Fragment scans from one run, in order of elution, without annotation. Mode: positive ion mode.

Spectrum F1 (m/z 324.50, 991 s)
# Peak m/z | norm. int. [%]
112.895 | 49
185.081 | 56
282.278 | 86
283.284 | 48
295.230 | 51
312.325 | 66
314.347 | 56
317.117 | 54
319.173 | 48
321.138 | 100

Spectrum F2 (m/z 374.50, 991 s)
# Peak m/z | norm. int. [%]
135.115 | 10
149.024 | 12
215.180 | 7
221.151 | 7
339.268 | 9
357.137 | 7
357.279 | 100
358.283 | 40
365.278 | 7
372.314 | 7

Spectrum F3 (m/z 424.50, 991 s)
# Peak m/z | norm. int. [%]
185.116 | 15
195.125 | 7
357.277 | 100
358.278 | 36
375.285 | 11
403.247 | 7
409.139 | 11
410.320 | 14
415.270 | 12
419.221 | 10

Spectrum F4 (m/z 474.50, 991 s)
# Peak m/z | norm. int. [%]
104.106 | 23
184.072 | 100
257.224 | 17
337.273 | 44
338.279 | 12
341.015 | 22
429.088 | 11
445.118 | 11
453.233 | 10
464.305 | 19

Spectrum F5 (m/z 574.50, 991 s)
# Peak m/z | norm. int. [%]
337.272 | 43
464.282 | 17
555.182 | 63
556.189 | 18
558.292 | 100
559.200 | 56
559.295 | 27
560.204 | 18
560.301 | 18
561.303 | 35

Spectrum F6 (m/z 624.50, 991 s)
# Peak m/z | norm. int. [%]
355.068 | 40
361.274 | 71
603.292 | 100
604.292 | 41
610.179 | 73
611.174 | 35
612.182 | 32
616.171 | 76
617.170 | 39
621.334 | 64

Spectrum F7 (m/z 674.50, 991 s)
# Peak m/z | norm. int. [%]
465.298 | 12
616.176 | 24
617.174 | 13
654.140 | 13
657.284 | 13
659.312 | 100
660.285 | 69
661.244 | 21
661.330 | 14
671.304 | 24

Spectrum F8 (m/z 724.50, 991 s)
# Peak m/z | norm. int. [%]
184.076 | 62
343.074 | 100
656.146 | 46
701.231 | 48
701.372 | 45
710.400 | 91
715.346 | 56
720.315 | 86
721.457 | 44
722.442 | 61

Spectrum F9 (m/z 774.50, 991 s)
# Peak m/z | norm. int. [%]
184.075 | 52
357.282 | 74
358.284 | 26
375.291 | 13
754.470 | 12
757.372 | 10
758.576 | 100
759.580 | 53
760.221 | 13
760.585 | 27

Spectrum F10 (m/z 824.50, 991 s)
# Peak m/z | norm. int. [%]
357.280 | 20
415.289 | 19
431.260 | 100
432.261 | 24
433.257 | 16
785.595 | 20
786.599 | 18
808.587 | 14
820.527 | 18
822.552 | 16

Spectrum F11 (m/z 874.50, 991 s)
# Peak m/z | norm. int. [%]
469.195 | 46
489.220 | 99
854.510 | 51
857.396 | 100
858.371 | 55
863.395 | 73
865.524 | 81
867.501 | 51
870.484 | 45
872.514 | 47

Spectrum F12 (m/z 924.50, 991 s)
# Peak m/z | norm. int. [%]
516.308 | 91
527.174 | 78
532.285 | 100
905.459 | 65
908.457 | 84
912.551 | 67
913.050 | 61
915.485 | 60
920.484 | 66
921.431 | 61

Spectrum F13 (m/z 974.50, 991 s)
# Peak m/z | norm. int. [%]
558.297 | 96
951.449 | 72
952.296 | 60
952.477 | 66
956.198 | 72
959.452 | 66
961.500 | 89
962.555 | 78
964.391 | 100
968.612 | 78

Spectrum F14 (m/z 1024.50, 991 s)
# Peak m/z | norm. int. [%]
616.176 | 100
617.163 | 64
1001.364 | 58
1007.214 | 53
1008.464 | 67
1010.428 | 43
1012.419 | 62
1013.417 | 48
1015.368 | 53
1022.004 | 43

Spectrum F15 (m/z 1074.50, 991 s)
# Peak m/z | norm. int. [%]
416.215 | 63
1056.074 | 69
1058.568 | 54
1059.277 | 69
1060.552 | 58
1062.896 | 69
1064.311 | 69
1067.405 | 61
1071.626 | 100
1072.667 | 73

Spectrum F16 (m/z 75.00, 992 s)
# Peak m/z | norm. int. [%]
53.002 | 8
56.048 | 5
59.049 | 100
60.052 | 6
60.080 | 8
61.029 | 11
65.039 | 6
69.044 | 21
70.066 | 7
72.083 | 5

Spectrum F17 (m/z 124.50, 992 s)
# Peak m/z | norm. int. [%]
58.064 | 64
59.048 | 26
59.072 | 25
65.037 | 18
73.063 | 16
91.053 | 11
108.075 | 12
118.084 | 100
119.088 | 19
121.027 | 15

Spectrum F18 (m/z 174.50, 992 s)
# Peak m/z | norm. int. [%]
102.089 | 22
105.070 | 29
121.028 | 20
132.081 | 21
135.045 | 68
149.023 | 58
158.155 | 100
163.039 | 22
163.073 | 24
170.103 | 32

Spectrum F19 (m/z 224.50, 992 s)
# Peak m/z | norm. int. [%]
93.070 | 24
131.083 | 24
149.024 | 79
159.064 | 33
165.061 | 39
205.156 | 100
206.159 | 23
207.158 | 52
217.109 | 30
220.177 | 23

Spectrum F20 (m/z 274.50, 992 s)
# Peak m/z | norm. int. [%]
149.025 | 100
150.027 | 15
201.048 | 4
205.086 | 7
256.299 | 10

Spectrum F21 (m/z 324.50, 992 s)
# Peak m/z | norm. int. [%]
185.081 | 17
195.132 | 12
201.045 | 11
264.266 | 11
282.279 | 100
283.284 | 28
311.227 | 14
312.322 | 21
314.342 | 17
318.283 | 15

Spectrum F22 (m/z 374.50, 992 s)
# Peak m/z | norm. int. [%]
133.100 | 7
135.118 | 11
149.023 | 12
159.117 | 7
215.182 | 7
357.280 | 100
358.283 | 40
361.279 | 9
371.264 | 7
372.313 | 8

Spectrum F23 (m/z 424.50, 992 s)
# Peak m/z | norm. int. [%]
185.117 | 18
357.280 | 100
358.284 | 30
375.294 | 12
408.301 | 8
409.141 | 14
415.266 | 10
417.251 | 7
419.232 | 7
421.233 | 8

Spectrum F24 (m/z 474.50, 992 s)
# Peak m/z | norm. int. [%]
104.106 | 24
184.074 | 100
257.226 | 15
337.274 | 40
341.020 | 21
429.086 | 17
445.120 | 26
446.120 | 11
453.236 | 12
464.304 | 10

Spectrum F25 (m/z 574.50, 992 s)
# Peak m/z | norm. int. [%]
337.272 | 25
464.278 | 14
499.219 | 28
555.183 | 47
556.181 | 16
558.293 | 100
559.197 | 21
559.296 | 33
560.294 | 16
561.289 | 12

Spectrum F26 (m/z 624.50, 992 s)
# Peak m/z | norm. int. [%]
355.068 | 43
361.273 | 88
603.292 | 84
604.298 | 31
610.181 | 72
611.182 | 50
616.176 | 100
617.178 | 46
621.300 | 33
621.357 | 28

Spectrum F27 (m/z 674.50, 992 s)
# Peak m/z | norm. int. [%]
465.307 | 15
616.180 | 32
617.189 | 11
654.141 | 13
657.315 | 12
659.292 | 100
660.285 | 11
660.331 | 21
661.272 | 18
674.502 | 13

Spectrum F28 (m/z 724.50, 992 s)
# Peak m/z | norm. int. [%]
184.073 | 99
343.071 | 87
701.364 | 64
703.319 | 72
710.404 | 68
712.473 | 55
715.328 | 100
719.071 | 44
720.312 | 55
721.319 | 54

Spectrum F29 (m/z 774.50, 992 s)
# Peak m/z | norm. int. [%]
184.072 | 50
357.279 | 47
358.281 | 17
375.287 | 11
758.566 | 100
759.409 | 9
759.563 | 46
760.569 | 36
761.334 | 8
761.581 | 13

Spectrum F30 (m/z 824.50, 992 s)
# Peak m/z | norm. int. [%]
357.276 | 31
358.276 | 11
415.281 | 18
431.256 | 100
432.257 | 24
433.257 | 10
785.594 | 37
786.585 | 26
807.557 | 11
821.502 | 10

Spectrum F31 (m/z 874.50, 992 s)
# Peak m/z | norm. int. [%]
489.219 | 94
616.178 | 65
856.525 | 76
857.409 | 84
861.494 | 87
861.570 | 63
862.500 | 68
863.392 | 100
864.421 | 69
872.492 | 77

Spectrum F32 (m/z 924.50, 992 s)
# Peak m/z | norm. int. [%]
532.298 | 70
542.318 | 72
558.295 | 100
906.264 | 63
907.189 | 43
908.299 | 55
909.435 | 45
911.418 | 54
916.519 | 48
920.467 | 43

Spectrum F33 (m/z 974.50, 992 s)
# Peak m/z | norm. int. [%]
532.276 | 44
558.293 | 100
559.311 | 55
697.203 | 38
958.794 | 55
959.462 | 46
962.508 | 53
962.891 | 38
964.572 | 51
965.568 | 64

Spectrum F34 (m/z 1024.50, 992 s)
# Peak m/z | norm. int. [%]
542.328 | 63
558.294 | 97
616.173 | 100
1006.560 | 63
1008.501 | 74
1009.479 | 70
1010.450 | 74
1010.672 | 65
1016.508 | 69
1020.686 | 93

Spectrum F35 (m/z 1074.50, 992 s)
# Peak m/z | norm. int. [%]
532.279 | 59
558.291 | 100
697.198 | 61
1056.288 | 54
1061.576 | 80
1067.481 | 65
1069.540 | 57
1070.488 | 51
1071.634 | 62
1072.439 | 57

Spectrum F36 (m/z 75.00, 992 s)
# Peak m/z | norm. int. [%]
53.001 | 12
53.038 | 7
59.050 | 100
60.082 | 4
61.033 | 8
69.045 | 17
72.046 | 4

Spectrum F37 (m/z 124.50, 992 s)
# Peak m/z | norm. int. [%]
56.049 | 9
58.066 | 63
59.049 | 28
59.071 | 17
65.040 | 19
72.080 | 20
73.066 | 12
118.086 | 100
119.087 | 10
121.028 | 17

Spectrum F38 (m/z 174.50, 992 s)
# Peak m/z | norm. int. [%]
55.053 | 28
117.063 | 27
133.066 | 38
135.043 | 51
149.022 | 85
158.152 | 100
162.115 | 25
163.039 | 26
163.125 | 33
170.096 | 26

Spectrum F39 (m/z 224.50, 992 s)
# Peak m/z | norm. int. [%]
93.069 | 39
149.023 | 100
159.064 | 42
163.085 | 24
165.053 | 38
185.105 | 26
205.159 | 88
206.172 | 27
219.172 | 25
222.115 | 36

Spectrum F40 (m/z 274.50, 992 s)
# Peak m/z | norm. int. [%]
57.069 | 5
121.029 | 4
149.022 | 100
150.025 | 11
201.045 | 5
205.085 | 6
252.268 | 5
256.297 | 8
264.269 | 5

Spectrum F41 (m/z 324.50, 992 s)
# Peak m/z | norm. int. [%]
264.269 | 13
282.279 | 100
283.282 | 35
293.204 | 13
300.289 | 11
301.139 | 14
312.330 | 16
314.343 | 18
317.114 | 10
321.130 | 10

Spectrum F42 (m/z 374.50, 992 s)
# Peak m/z | norm. int. [%]
133.101 | 9
135.117 | 10
149.022 | 16
161.133 | 8
215.181 | 7
220.171 | 7
357.281 | 100
358.284 | 28
359.289 | 8
361.272 | 7

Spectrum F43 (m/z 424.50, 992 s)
# Peak m/z | norm. int. [%]
357.281 | 100
358.283 | 31
359.283 | 10
375.291 | 12
408.298 | 13
409.144 | 21
409.243 | 12
409.281 | 9
410.327 | 11
420.241 | 15

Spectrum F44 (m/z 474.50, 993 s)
# Peak m/z | norm. int. [%]
104.105 | 22
184.073 | 100
257.227 | 14
337.275 | 29
341.017 | 16
445.122 | 15
453.231 | 13
464.302 | 22
465.284 | 14
469.224 | 11

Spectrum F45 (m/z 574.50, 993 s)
# Peak m/z | norm. int. [%]
337.273 | 10
499.223 | 28
500.222 | 9
555.184 | 30
556.184 | 8
558.294 | 100
559.201 | 9
559.297 | 33
560.294 | 18
561.295 | 14

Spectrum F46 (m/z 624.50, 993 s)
# Peak m/z | norm. int. [%]
287.238 | 24
355.070 | 38
361.275 | 69
603.291 | 69
610.186 | 63
611.180 | 44
612.178 | 31
616.176 | 100
617.177 | 47
621.295 | 30

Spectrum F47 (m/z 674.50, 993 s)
# Peak m/z | norm. int. [%]
616.174 | 37
617.178 | 15
654.138 | 18
655.135 | 12
657.324 | 18
659.309 | 100
660.300 | 46
661.272 | 27
666.347 | 11
671.298 | 15

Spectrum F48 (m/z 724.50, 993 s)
# Peak m/z | norm. int. [%]
184.072 | 77
343.071 | 67
655.128 | 55
707.389 | 64
708.347 | 44
710.377 | 46
711.392 | 69
713.404 | 42
717.298 | 48
722.417 | 100

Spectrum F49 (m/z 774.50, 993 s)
# Peak m/z | norm. int. [%]
184.071 | 43
357.277 | 46
358.281 | 13
758.221 | 17
758.569 | 100
759.229 | 14
759.577 | 51
760.578 | 29
761.582 | 14
771.538 | 11

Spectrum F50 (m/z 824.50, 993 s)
# Peak m/z | norm. int. [%]
357.277 | 32
415.279 | 27
431.255 | 100
432.260 | 37
520.340 | 18
558.298 | 26
785.585 | 35
806.551 | 21
808.566 | 33
822.556 | 48

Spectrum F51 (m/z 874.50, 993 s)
# Peak m/z | norm. int. [%]
489.229 | 50
542.336 | 72
558.298 | 100
857.389 | 70
857.517 | 45
858.404 | 43
864.417 | 58
865.295 | 74
872.484 | 77
874.490 | 79

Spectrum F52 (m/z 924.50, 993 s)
# Peak m/z | norm. int. [%]
520.311 | 36
532.279 | 29
542.327 | 35
543.328 | 16
558.299 | 100
559.296 | 23
903.537 | 17
905.414 | 16
908.257 | 17
912.522 | 21

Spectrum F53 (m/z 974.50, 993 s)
# Peak m/z | norm. int. [%]
542.319 | 25
558.294 | 100
559.296 | 41
697.218 | 21
954.485 | 22
956.499 | 37
957.784 | 22
965.660 | 24
968.187 | 23
972.141 | 25

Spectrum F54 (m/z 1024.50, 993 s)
# Peak m/z | norm. int. [%]
558.295 | 100
616.175 | 70
617.196 | 41
1002.299 | 36
1004.514 | 28
1004.858 | 27
1006.552 | 27
1008.460 | 34
1015.368 | 27
1017.683 | 27

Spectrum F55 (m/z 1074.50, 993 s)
# Peak m/z | norm. int. [%]
558.292 | 100
559.281 | 37
1054.580 | 37
1055.421 | 34
1061.623 | 41
1064.652 | 30
1065.506 | 44
1069.537 | 37
1071.559 | 43
1072.686 | 29

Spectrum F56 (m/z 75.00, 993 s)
# Peak m/z | norm. int. [%]
51.022 | 4
53.001 | 14
53.038 | 4
59.049 | 100
60.050 | 6
60.082 | 6
61.030 | 13
69.046 | 16
72.082 | 5

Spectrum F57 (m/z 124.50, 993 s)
# Peak m/z | norm. int. [%]
58.064 | 83
59.048 | 32
59.072 | 19
65.038 | 17
72.080 | 15
73.065 | 15
91.050 | 15
116.065 | 12
118.085 | 100
121.031 | 12

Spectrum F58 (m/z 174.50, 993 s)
# Peak m/z | norm. int. [%]
133.068 | 17
135.046 | 32
149.025 | 35
157.090 | 20
158.155 | 100
162.113 | 26
163.039 | 19
163.128 | 18
164.091 | 20
170.096 | 16

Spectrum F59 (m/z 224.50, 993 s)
# Peak m/z | norm. int. [%]
69.071 | 33
93.070 | 36
95.086 | 34
119.049 | 37
141.002 | 34
149.024 | 100
159.065 | 33
165.056 | 57
205.158 | 81
220.183 | 32

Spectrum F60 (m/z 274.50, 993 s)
# Peak m/z | norm. int. [%]
149.024 | 100
150.027 | 12
205.087 | 9
252.269 | 11
256.301 | 10
264.269 | 4
270.317 | 9

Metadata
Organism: Homo sapiens
Instrument: TripleTOF 5600+
Run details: clinical group: NASH without carcinoma; method: SWATH positive mode; material: serum
Project: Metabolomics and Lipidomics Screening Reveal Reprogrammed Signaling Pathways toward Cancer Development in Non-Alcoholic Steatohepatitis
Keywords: NASH, HCC, Cancer, Metabolomics
